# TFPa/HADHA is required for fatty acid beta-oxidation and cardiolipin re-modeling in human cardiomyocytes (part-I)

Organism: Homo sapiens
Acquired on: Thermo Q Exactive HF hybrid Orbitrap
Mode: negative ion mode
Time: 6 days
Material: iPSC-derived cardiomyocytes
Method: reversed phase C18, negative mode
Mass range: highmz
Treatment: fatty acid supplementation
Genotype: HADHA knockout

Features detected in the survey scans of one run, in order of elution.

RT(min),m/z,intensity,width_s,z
5.61,1358.088,2.2e4,2,-
5.61,1638.064,2.1e4,3,1
5.61,1284.816,1.9e4,2,-
5.62,1548.096,3.3e4,2,1
5.62,1582.080,1.4e5,3,1
5.62,1559.078,1.3e5,5,-
5.62,1608.123,6.6e4,6,-
5.62,1566.097,6.4e4,4,-
5.62,1506.064,3.8e4,2,-
5.62,1615.070,2.3e4,2,-
5.63,1567.103,5.6e4,4,-
5.63,1616.064,2.2e4,3,-
5.63,1572.212,2.0e4,1,-
5.63,1490.111,5.9e4,3,1
5.63,1609.126,5.3e4,6,-
5.63,1612.143,3.1e4,4,-
5.63,1434.091,2.5e4,3,1
5.63,1614.069,1.8e4,2,-
5.64,1508.064,1.3e5,3,1
5.64,1483.054,1.9e4,2,-
5.65,1592.136,4.8e4,4,1
5.65,1575.177,1.8e4,5,-
5.66,1393.857,1.1e5,4,1
5.66,1568.121,8.5e4,5,1
5.66,1588.183,4.2e4,2,-
5.66,1279.825,3.3e4,4,1
5.66,1618.144,3.0e4,3,1
5.66,1379.842,2.9e4,4,1
5.66,1369.812,2.3e4,2,1
5.66,1465.085,2.2e4,2,-
5.66,1596.130,2.2e4,2,1
5.66,1456.075,2.1e4,2,1
5.66,1612.164,1.8e4,1,1
5.66,1547.162,1.3e5,7,1
5.66,1498.114,1.0e5,2,1
5.66,1490.062,3.7e4,4,-
5.66,1548.076,2.6e4,3,-
5.66,1607.089,2.4e4,4,-
5.66,1573.200,1.8e4,1,-
5.66,1443.082,1.8e4,3,-
5.66,1629.177,1.8e4,2,-
5.67,1531.168,1.9e4,1,1
5.67,1576.127,5.9e4,3,1
5.67,1549.074,2.8e4,3,-
5.67,1515.099,2.5e4,3,-
5.67,1600.059,3.4e4,4,1
5.67,1549.186,2.7e4,3,-
5.68,1315.082,8.5e4,5,-
5.68,1397.083,8.0e4,4,1
5.68,1363.947,3.4e4,5,-
5.68,1491.059,3.3e4,5,-
5.68,1365.951,2.5e4,5,-
5.68,1502.322,2.4e4,3,-
5.68,1606.077,2.3e4,4,-
5.68,1371.064,2.2e4,2,1
5.68,1274.884,2.2e4,4,1
5.69,1250.866,2.9e4,4,1
5.69,1321.895,1.8e4,4,1
5.69,1500.072,1.1e5,4,1
5.69,1498.069,9.5e4,3,-
5.69,1304.069,5.1e4,3,-
5.69,1311.070,4.6e4,3,1
5.69,1306.079,4.6e4,4,-
5.69,1508.164,2.3e4,2,1
5.70,1499.059,8.7e4,4,-
5.70,1303.067,6.0e4,3,-
5.70,1305.078,5.4e4,3,-
5.70,1614.211,3.9e4,4,1
5.70,1249.864,3.7e4,5,-
5.70,1587.170,3.4e4,8,-
5.70,1283.072,3.3e4,3,-
5.70,1364.950,3.2e4,5,-
5.70,1600.182,2.2e4,2,-
5.70,1320.082,1.8e4,3,-
5.71,1533.116,4.0e4,4,-
5.72,1636.157,2.3e4,3,1
5.72,1630.131,2.2e4,3,1
5.72,1575.195,2.1e4,3,-
5.72,1601.167,2.1e4,4,-
5.72,1482.092,1.9e4,4,-
5.72,1571.155,6.7e4,3,-
5.72,1572.181,6.5e4,4,1
5.72,1237.765,5.7e4,10,1
5.72,1474.147,5.1e4,4,1
5.72,1532.125,5.0e4,7,-
5.72,1586.158,4.2e4,4,-
5.72,1558.161,2.5e4,4,1
5.73,1313.087,1.3e5,3,1
5.73,1644.148,6.3e4,4,1
5.73,1316.083,4.2e4,5,1
5.73,1664.227,2.8e4,3,1
5.73,1484.163,2.7e4,3,1
5.73,1576.203,7.0e4,3,1
5.73,1659.202,2.3e4,3,-
5.73,1570.142,7.4e4,8,-
5.73,1668.221,4.6e4,3,1
5.74,1489.141,1.1e5,5,1
5.74,1582.159,3.8e4,7,-
5.74,1670.197,2.8e4,4,-
5.74,1535.173,1.9e4,2,-
